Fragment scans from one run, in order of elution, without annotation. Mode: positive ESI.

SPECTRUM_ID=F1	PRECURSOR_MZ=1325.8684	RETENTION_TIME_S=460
	132.0768 (59)
	158.9786 (51)
	164.0298 (55)
	176.8563 (52)
	288.1588 (47)
	327.0949 (48)
	351.7621 (49)
	381.3343 (58)
	386.1339 (63)
	439.2070 (174)
	440.2094 (75)
	479.2352 (48)
	495.2634 (986)
	496.2708 (310)
	497.2566 (100)
	519.2493 (86)
	551.3256 (808)
	552.2478 (52)
	552.3286 (487)
	553.3320 (96)
	554.3265 (60)
	568.0186 (49)
	579.3838 (48)
	580.2513 (60)
	607.2343 (55)
	607.3875 (791)
	607.6144 (51)
	608.3980 (480)
	609.3955 (111)
	610.3676 (58)
	663.3066 (54)
	663.4499 (999)
	664.4609 (444)
	665.4514 (196)
	685.4311 (105)
	726.4557 (55)
END

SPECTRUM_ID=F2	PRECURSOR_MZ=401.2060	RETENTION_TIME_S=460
	134.1021 (400)
	147.1221 (433)
	162.9964 (389)
	173.1333 (621)
	191.1424 (810)
	192.0229 (533)
	202.1568 (533)
	208.0629 (411)
	208.9884 (511)
	213.1117 (377)
	220.0329 (455)
	224.0229 (400)
	230.0830 (566)
	236.9965 (411)
	246.0937 (444)
	246.7905 (477)
	262.0562 (389)
	264.0284 (488)
	266.0310 (655)
	268.0248 (466)
	268.1812 (389)
	273.2309 (444)
	278.0620 (999)
	278.0919 (522)
	280.1669 (400)
	291.0582 (377)
	301.2341 (433)
	308.3015 (477)
	323.0577 (522)
	328.0279 (433)
	352.6773 (932)
	354.6686 (555)
	362.0422 (511)
	374.0584 (477)
	399.3115 (455)
	399.3473 (488)
END

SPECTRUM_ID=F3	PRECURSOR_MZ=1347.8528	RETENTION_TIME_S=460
	685.4354 (999)
	686.4380 (411)
	687.4404 (144)
END

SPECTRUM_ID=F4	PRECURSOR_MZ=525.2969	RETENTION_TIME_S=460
	75.0291 (382)
	121.0974 (292)
	133.1035 (325)
	149.1382 (357)
	170.0956 (406)
	184.8915 (366)
	220.0564 (333)
	229.1539 (276)
	230.1945 (252)
	245.2356 (252)
	247.1625 (317)
	249.2446 (382)
	273.1616 (309)
	273.2406 (235)
	274.0670 (235)
	275.1205 (634)
	276.1270 (300)
	283.2535 (309)
	284.9040 (260)
	306.2219 (366)
	322.7570 (398)
	333.0611 (300)
	364.7776 (292)
	428.2305 (341)
	456.3646 (333)
	481.2746 (276)
	481.3023 (536)
	483.3700 (268)
	492.3646 (349)
	504.2451 (284)
	511.5019 (260)
	522.2540 (244)
	522.5994 (341)
	523.4058 (366)
	523.4555 (333)
	525.3035 (999)
END

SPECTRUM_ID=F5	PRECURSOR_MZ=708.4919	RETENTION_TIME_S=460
	129.0904 (144)
	295.0957 (153)
	308.1359 (144)
	327.0784 (304)
	328.0847 (140)
	350.1958 (147)
	380.7474 (137)
	383.1389 (385)
	396.2189 (193)
	439.2046 (999)
	440.1979 (248)
	441.2236 (153)
	444.6627 (160)
	482.4165 (180)
	493.2350 (140)
	495.2668 (937)
	496.2650 (294)
	496.2994 (268)
	519.2664 (238)
	520.2656 (157)
	523.3280 (153)
	551.2750 (189)
	551.3279 (500)
	552.3313 (317)
	553.3369 (255)
	607.2977 (157)
	607.3821 (157)
	608.3947 (457)
	609.3870 (245)
	663.4512 (232)
	664.4570 (300)
	671.4559 (173)
	687.4530 (140)
	705.4794 (271)
	706.4600 (206)
	706.7946 (183)
END

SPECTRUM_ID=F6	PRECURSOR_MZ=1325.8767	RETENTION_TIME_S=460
	95.9706 (44)
	158.9634 (44)
	335.8202 (66)
	363.1675 (49)
	364.0709 (46)
	364.1744 (46)
	388.7271 (52)
	404.3023 (46)
	418.9889 (53)
	439.1987 (174)
	440.2090 (132)
	456.2371 (54)
	457.4240 (47)
	461.7036 (44)
	495.2651 (528)
	496.2666 (313)
	497.2752 (49)
	499.4919 (51)
	542.1998 (51)
	551.2268 (48)
	551.3267 (999)
	552.3326 (546)
	553.3262 (156)
	595.6071 (62)
	606.9887 (47)
	607.3911 (802)
	608.3922 (541)
	609.3898 (82)
	622.4839 (58)
	663.4527 (755)
	664.4553 (561)
	665.4541 (245)
	668.1077 (57)
	685.4188 (69)
	685.4555 (46)
	686.4127 (51)
END

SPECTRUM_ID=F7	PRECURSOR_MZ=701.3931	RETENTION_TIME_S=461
	99.0781 (386)
	197.1228 (277)
	226.9507 (386)
	271.1128 (294)
	315.1891 (302)
	346.7960 (260)
	349.1834 (344)
	362.9514 (336)
	419.3026 (294)
	429.2526 (344)
	519.2654 (235)
	529.4243 (344)
	535.3669 (294)
	561.3635 (319)
	572.4146 (386)
	581.3877 (428)
	585.5849 (369)
	592.2941 (344)
	607.3909 (227)
	618.3740 (369)
	619.2058 (302)
	625.3824 (252)
	634.1332 (302)
	645.3613 (302)
	645.4203 (227)
	646.3662 (336)
	647.3685 (277)
	652.4629 (252)
	668.2930 (227)
	668.4113 (235)
	685.4410 (613)
	686.4495 (386)
	694.0576 (227)
	698.9270 (227)
	699.4117 (495)
	699.4548 (999)
END

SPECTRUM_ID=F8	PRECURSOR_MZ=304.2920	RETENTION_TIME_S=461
	54.9430 (126)
	91.0551 (386)
	123.0766 (228)
	128.9367 (95)
	131.0836 (215)
	131.1725 (322)
	137.0056 (215)
	159.0814 (436)
	159.1492 (82)
	177.1448 (234)
	203.1653 (259)
	204.1823 (285)
	212.2363 (999)
	213.2539 (348)
	251.1431 (259)
	271.0308 (107)
	272.1920 (234)
	288.1383 (221)
	289.1562 (234)
	304.2954 (196)
END

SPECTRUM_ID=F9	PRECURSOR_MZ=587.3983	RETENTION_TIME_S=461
	93.0700 (393)
	121.0995 (521)
	130.1676 (531)
	141.1578 (414)
	172.1342 (542)
	189.0856 (404)
	215.1853 (446)
	219.1627 (446)
	221.1650 (563)
	251.0327 (404)
	255.7216 (489)
	267.1683 (383)
	289.0783 (425)
	293.9344 (627)
	313.9712 (414)
	341.2915 (616)
	345.1522 (457)
	380.2631 (999)
	385.1955 (489)
	401.2346 (489)
	401.3023 (585)
	515.3902 (468)
	519.2556 (414)
	519.2625 (648)
	519.3016 (553)
	523.6878 (489)
	531.3640 (414)
	539.5613 (553)
	541.4030 (425)
	549.4112 (521)
	550.4061 (436)
	584.3237 (446)
	584.8964 (510)
	585.3812 (468)
	585.4874 (468)
	585.5512 (797)
END

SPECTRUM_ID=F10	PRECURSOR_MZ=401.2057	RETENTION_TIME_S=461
	99.9100 (458)
	109.0986 (403)
	123.0788 (376)
	145.0843 (358)
	147.1292 (367)
	161.9992 (422)
	184.8915 (348)
	191.1423 (660)
	208.0111 (385)
	211.1287 (449)
	221.1916 (385)
	222.0080 (477)
	231.0287 (358)
	246.0124 (367)
	248.0710 (403)
	261.0099 (367)
	262.0206 (358)
	262.0547 (412)
	265.0287 (394)
	271.1042 (816)
	282.0789 (358)
	290.9324 (348)
	291.0750 (458)
	297.1302 (385)
	313.0302 (385)
	341.9537 (412)
	342.0163 (605)
	344.6580 (431)
	347.1445 (367)
	352.6793 (999)
	353.1781 (367)
	354.1850 (467)
	367.1268 (358)
	385.2190 (449)
END

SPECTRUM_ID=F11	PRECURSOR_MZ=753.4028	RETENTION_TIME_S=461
	94.0635 (708)
	187.1528 (180)
	209.1350 (188)
	267.1488 (180)
	289.0715 (221)
	334.3009 (242)
	352.8116 (188)
	418.2803 (237)
	423.2817 (217)
	439.1898 (258)
	442.2987 (188)
	482.9500 (205)
	489.1767 (328)
	521.0312 (180)
	532.0700 (209)
	607.4014 (176)
	632.4203 (213)
	647.4039 (213)
	653.3088 (254)
	656.3070 (201)
	685.4338 (987)
	686.4328 (569)
	687.4638 (303)
	689.5659 (221)
	691.4183 (418)
	691.9115 (197)
	692.9279 (205)
	693.3320 (303)
	709.3776 (999)
	710.3761 (581)
	710.9325 (209)
	711.3746 (741)
	712.3816 (749)
	749.5237 (184)
	749.8096 (180)
	750.9764 (188)
END

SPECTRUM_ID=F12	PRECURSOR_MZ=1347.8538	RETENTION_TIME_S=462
	685.4355 (999)
	686.4370 (424)
	687.4404 (108)
END

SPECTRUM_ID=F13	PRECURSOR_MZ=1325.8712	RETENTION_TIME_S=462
	341.9575 (30)
	360.1623 (39)
	383.1355 (30)
	387.9310 (67)
	388.8685 (30)
	392.8665 (29)
	400.0674 (30)
	439.2047 (194)
	440.2010 (64)
	440.4047 (30)
	458.7788 (33)
	459.1711 (33)
	480.0501 (30)
	495.1422 (31)
	495.2652 (863)
	496.2673 (303)
	497.2893 (64)
	498.2857 (38)
	517.4801 (34)
	519.2746 (33)
	551.3250 (735)
	552.3326 (265)
	553.3387 (70)
	554.3427 (47)
	569.3141 (29)
	607.3880 (671)
	608.3905 (290)
	609.3930 (40)
	625.4423 (31)
	645.1677 (29)
	661.1807 (31)
	663.4538 (999)
	663.5524 (44)
	664.4582 (309)
	665.4537 (96)
	818.1857 (29)
END

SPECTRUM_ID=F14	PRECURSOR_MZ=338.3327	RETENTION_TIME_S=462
	95.0875 (566)
	105.0721 (443)
	107.0852 (453)
	111.0805 (474)
	125.0943 (391)
	128.1041 (433)
	133.0760 (278)
	133.1104 (340)
	137.1338 (371)
	139.1104 (309)
	147.1100 (515)
	156.1578 (196)
	163.1450 (381)
	175.1505 (999)
	188.0771 (412)
	196.1209 (484)
	200.1947 (381)
	240.1568 (494)
	248.0991 (556)
	258.2263 (402)
	271.1489 (443)
	294.1905 (381)
	301.2927 (505)
	336.2034 (247)
END

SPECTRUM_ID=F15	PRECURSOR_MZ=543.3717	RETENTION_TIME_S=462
	90.9755 (872)
	107.9665 (708)
	121.0689 (745)
	121.1062 (563)
	147.1148 (926)
	186.1577 (672)
	201.8031 (599)
	226.9417 (672)
	246.1030 (708)
	266.8139 (672)
	316.1405 (799)
	317.1180 (926)
	317.2846 (745)
	329.2473 (291)
	365.4014 (999)
	373.3464 (599)
	379.1995 (745)
	380.1458 (527)
	385.6528 (890)
	386.8616 (581)
	399.2835 (781)
	438.9773 (745)
	458.3696 (418)
	475.3476 (872)
	498.3940 (363)
	505.3677 (745)
	518.5084 (599)
	524.5036 (654)
	527.0045 (636)
	537.4646 (200)
	541.4369 (563)
	541.6903 (381)
END

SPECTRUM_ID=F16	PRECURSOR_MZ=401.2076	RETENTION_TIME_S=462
	98.9593 (377)
	116.9737 (456)
	125.0987 (377)
	125.8903 (543)
	147.1138 (447)
	157.0919 (377)
	173.1359 (745)
	190.1573 (473)
	191.1466 (447)
	198.0657 (517)
	204.9994 (377)
	217.1930 (386)
	220.0358 (508)
	228.0615 (491)
	246.0187 (438)
	246.1004 (430)
	256.2057 (430)
	258.0664 (508)
	262.0435 (999)
	265.0482 (789)
	271.1176 (438)
	272.1035 (430)
	278.0828 (570)
	291.0688 (412)
	313.0268 (403)
	325.1430 (412)
	338.0782 (438)
	340.1381 (438)
	342.0167 (535)
	343.2267 (368)
	344.6730 (517)
	352.6832 (885)
	353.1792 (736)
	353.6711 (482)
	367.1231 (403)
	374.0621 (482)
END

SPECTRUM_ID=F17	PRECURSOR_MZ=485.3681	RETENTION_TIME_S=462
	77.0406 (280)
	97.0657 (426)
	125.1121 (560)
	133.1059 (426)
	142.9370 (487)
	149.1351 (999)
	183.0424 (487)
	187.1039 (609)
	190.1217 (548)
	194.1080 (548)
	211.0016 (548)
	215.0949 (402)
	221.0378 (548)
	253.0202 (365)
	257.1336 (548)
	263.1205 (451)
	295.0787 (305)
	313.2875 (292)
	335.1313 (353)
	338.2063 (707)
	344.7014 (451)
	354.7922 (329)
	369.9736 (621)
	397.3014 (548)
	429.2692 (341)
	440.7054 (414)
	461.2890 (475)
	466.2955 (451)
	467.3190 (487)
	482.4254 (341)
	482.4560 (573)
	482.7839 (451)
	483.2651 (426)
	483.3779 (536)
	483.3973 (341)
	483.4114 (609)
END

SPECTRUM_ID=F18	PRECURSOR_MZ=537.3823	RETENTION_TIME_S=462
	82.8756 (623)
	102.1064 (724)
	115.0507 (594)
	150.0919 (623)
	158.0939 (463)
	253.0519 (506)
	256.2121 (767)
	262.0497 (565)
	266.0244 (478)
	274.8156 (521)
	284.0380 (753)
	291.7920 (506)
	296.0779 (565)
	314.7936 (506)
	352.6734 (594)
	356.2596 (579)
	363.1584 (637)
	363.8130 (492)
	364.7739 (449)
	369.1165 (594)
	379.7888 (478)
	385.1410 (463)
	412.2048 (521)
	442.2109 (506)
	442.2444 (680)
	471.4716 (637)
	483.3658 (608)
	489.4894 (550)
	496.2545 (492)
	497.2850 (825)
	497.3636 (506)
	498.3851 (521)
	499.3008 (506)
	518.3724 (565)
	535.3297 (999)
	535.8416 (478)
END

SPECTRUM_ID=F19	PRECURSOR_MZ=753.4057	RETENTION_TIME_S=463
	49.9455 (93)
	94.0634 (392)
	199.1344 (83)
	219.0891 (85)
	228.1307 (87)
	245.0737 (95)
	263.1237 (113)
	265.0677 (89)
	268.8759 (109)
	362.1632 (105)
	406.9281 (93)
	432.1194 (89)
	449.1187 (95)
	495.2595 (127)
	516.3080 (105)
	529.4382 (83)
	532.7315 (107)
	554.2560 (89)
	647.4208 (133)
	653.3226 (117)
	655.3123 (83)
	685.4335 (999)
	686.4300 (465)
	687.4370 (307)
	687.5292 (93)
	691.4149 (133)
	693.3485 (91)
	694.3591 (127)
	696.3197 (131)
	709.3774 (380)
	710.3852 (273)
	711.3709 (311)
	712.3728 (255)
	719.3807 (93)
	750.8021 (93)
	751.4731 (101)
END

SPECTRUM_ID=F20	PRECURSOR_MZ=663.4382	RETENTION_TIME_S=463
	147.1170 (50)
	251.0466 (101)
	307.1069 (61)
	327.0779 (321)
	328.0811 (53)
	363.1699 (24)
	383.1410 (711)
	384.1421 (152)
	385.1431 (28)
	439.2034 (810)
	440.2060 (220)
	441.2100 (24)
	495.2650 (999)
	496.2690 (307)
	497.2739 (60)
	551.3270 (388)
	552.3304 (178)
	553.3311 (34)
	607.3881 (139)
	608.3928 (64)
END

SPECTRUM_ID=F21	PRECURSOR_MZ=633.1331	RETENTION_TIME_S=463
	66.0160 (483)
	149.1278 (673)
	163.1056 (505)
	167.0573 (471)
	207.0303 (606)
	208.0370 (449)
	210.1062 (460)
	223.0614 (707)
	224.0658 (539)
	225.0596 (415)
	239.1738 (426)
	244.1366 (426)
	267.0057 (516)
	267.9856 (449)
	268.9998 (471)
	269.9957 (494)
	281.0436 (528)
	299.0581 (696)
	299.0891 (617)
	300.0701 (404)
	309.1096 (471)
	326.1127 (460)
	352.8267 (415)
	356.0660 (449)
	357.0564 (528)
	357.0828 (449)
	358.0639 (494)
	361.0391 (438)
	362.0214 (404)
	416.0932 (415)
	440.6720 (438)
	562.0334 (528)
	611.4397 (426)
	629.8652 (449)
	630.4248 (404)
	631.4364 (999)
END

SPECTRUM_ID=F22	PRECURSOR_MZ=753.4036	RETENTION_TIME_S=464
	82.9953 (118)
	94.0660 (223)
	115.0763 (102)
	144.8902 (110)
	249.0782 (102)
	252.0934 (114)
	331.1497 (97)
	369.3575 (93)
	421.2450 (100)
	435.9258 (120)
	473.1413 (93)
	495.2712 (173)
	520.3228 (116)
	551.3146 (140)
	555.1935 (97)
	607.3538 (110)
	664.2601 (110)
	664.4037 (102)
	685.4305 (999)
	686.4323 (459)
	687.4374 (97)
	691.3929 (120)
	692.4041 (108)
	694.3546 (148)
	695.3211 (201)
	695.3644 (142)
	700.9650 (116)
	703.6762 (100)
	709.3752 (370)
	709.4854 (104)
	710.3831 (305)
	711.3771 (296)
	712.3850 (166)
	751.0215 (108)
	751.4948 (110)
	751.7567 (124)
END

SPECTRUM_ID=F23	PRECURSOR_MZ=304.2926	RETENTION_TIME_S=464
	88.8898 (319)
	91.0553 (336)
	92.0570 (439)
	110.9840 (250)
	171.1069 (276)
	195.0937 (388)
	198.1889 (284)
	204.1709 (284)
	208.8157 (138)
	212.2358 (999)
	215.1124 (250)
	243.1859 (422)
	270.0291 (233)
	302.2493 (542)
	302.2717 (422)
END

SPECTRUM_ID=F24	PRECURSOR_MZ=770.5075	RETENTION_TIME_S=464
	108.0810 (999)
	109.0792 (402)
	111.0574 (87)
	112.0897 (104)
	163.1031 (108)
	180.9854 (125)
	234.0853 (89)
	244.1584 (108)
	351.1910 (85)
	398.2223 (89)
	402.7151 (87)
	412.3098 (91)
	423.3924 (91)
	438.2811 (102)
	438.7854 (150)
	439.1833 (114)
	440.1945 (93)
	495.2667 (182)
	551.3235 (171)
	552.3224 (144)
	554.3544 (85)
	574.2972 (91)
	607.3890 (97)
	609.3964 (85)
	633.1614 (133)
	644.4701 (150)
	662.9065 (91)
	663.5011 (131)
	668.0461 (87)
	669.3388 (95)
	671.3185 (85)
	685.4343 (413)
	687.4346 (133)
	688.4412 (91)
	712.3405 (85)
	726.3633 (199)
END

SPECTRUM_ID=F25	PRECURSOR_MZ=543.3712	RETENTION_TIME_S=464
	149.1326 (599)
	159.1141 (583)
	171.1170 (516)
	187.1447 (866)
	187.2046 (166)
	203.0718 (583)
	214.1385 (749)
	221.1354 (416)
	252.8841 (999)
	284.2762 (83)
	292.0164 (483)
	305.1189 (599)
	317.3235 (783)
	327.3035 (333)
	339.1256 (566)
	355.3472 (649)
	382.1897 (383)
	390.2906 (616)
	412.3260 (716)
	419.3557 (250)
	425.4303 (583)
	429.8879 (83)
	439.2066 (666)
	448.2122 (350)
	458.3653 (266)
	483.3788 (466)
	499.3986 (416)
	506.1420 (583)
	517.4211 (400)
	541.2987 (932)
	541.3568 (583)
	541.4388 (616)
END

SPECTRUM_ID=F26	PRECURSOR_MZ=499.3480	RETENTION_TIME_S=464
	134.9007 (400)
	171.1251 (435)
	184.8862 (517)
	208.1174 (493)
	215.7493 (388)
	217.1402 (294)
	228.2659 (423)
	239.1769 (411)
	277.0572 (506)
	287.0818 (388)
	290.2979 (388)
	294.9214 (353)
	298.2498 (341)
	303.3137 (400)
	327.1451 (259)
	352.1577 (411)
	353.2418 (294)
	367.6648 (541)
	379.7500 (493)
	385.1292 (482)
	386.1689 (353)
	388.2760 (400)
	436.9529 (400)
	441.2214 (400)
	442.2151 (270)
	459.3033 (388)
	466.4674 (458)
	480.4644 (447)
	493.7436 (341)
	496.4407 (482)
	497.2854 (376)
	497.3737 (999)
END

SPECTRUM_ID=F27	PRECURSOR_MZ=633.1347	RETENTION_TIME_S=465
	108.0925 (372)
	110.0590 (364)
	114.9353 (333)
	168.0974 (310)
	206.8843 (310)
	207.0362 (325)
	209.0313 (387)
	226.0399 (310)
	228.0342 (325)
	267.0119 (349)
	268.9734 (318)
	269.9896 (318)
	281.0519 (395)
	283.0440 (488)
	285.0012 (310)
	289.0036 (356)
	301.0713 (302)
	308.9829 (403)
	324.8054 (302)
	342.0271 (333)
	357.0627 (333)
	357.0974 (310)
	439.1937 (372)
	447.3273 (318)
	490.9652 (310)
	495.5581 (310)
	500.3727 (449)
	513.2457 (325)
	529.3826 (349)
	575.8956 (325)
	594.4366 (333)
	594.4803 (310)
	620.6028 (411)
	629.7448 (449)
	631.3885 (318)
	631.4310 (999)
END

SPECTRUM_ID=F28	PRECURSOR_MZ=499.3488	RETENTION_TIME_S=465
	68.0382 (472)
	88.9141 (406)
	95.0835 (571)
	133.0827 (483)
	133.1034 (406)
	147.0784 (417)
	159.0762 (516)
	163.1487 (483)
	186.9812 (527)
	189.1649 (362)
	193.0914 (571)
	202.1084 (483)
	203.1850 (362)
	205.1702 (417)
	210.9637 (483)
	236.1329 (395)
	242.8382 (527)
	256.1672 (527)
	275.1783 (373)
	279.1979 (384)
	292.0977 (428)
	298.8685 (406)
	331.2073 (340)
	340.1854 (483)
	415.3948 (439)
	418.2271 (659)
	427.7937 (560)
	430.4861 (527)
	431.2298 (340)
	442.2188 (593)
	442.9348 (362)
	469.1015 (406)
	479.2867 (351)
	485.2750 (340)
	496.3374 (527)
	497.2600 (999)
END

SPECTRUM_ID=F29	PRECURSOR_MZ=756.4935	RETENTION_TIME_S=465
	85.9956 (163)
	93.0565 (163)
	94.0653 (999)
	95.0679 (190)
	115.0762 (228)
	270.0812 (139)
	402.2635 (155)
	424.2729 (139)
	446.7213 (170)
	447.2683 (166)
	472.0634 (159)
	487.3116 (182)
	495.2679 (225)
	507.2168 (166)
	539.2974 (174)
	551.2886 (147)
	551.3540 (221)
	591.6253 (166)
	592.3953 (155)
	647.3123 (190)
	647.4149 (248)
	648.4010 (143)
	648.4325 (217)
	650.3076 (147)
	655.3228 (182)
	685.4319 (867)
	686.4327 (953)
	687.4272 (349)
	692.3959 (143)
	704.3198 (151)
	705.0965 (147)
	711.3839 (147)
	712.3751 (197)
	713.4133 (174)
	720.3768 (228)
	756.4968 (240)
END

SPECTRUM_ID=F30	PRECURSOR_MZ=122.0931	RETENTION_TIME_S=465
	50.0257 (474)
	79.0875 (247)
	92.0474 (402)
	92.1104 (196)
	106.0634 (999)
	107.0730 (474)
	108.0747 (536)
	120.0765 (463)
	122.0959 (906)
END

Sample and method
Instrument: maXis
Run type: standard
Extract: methanol
Dose: 10 µM
Project: NIH Pharmacologically Active Library
Repository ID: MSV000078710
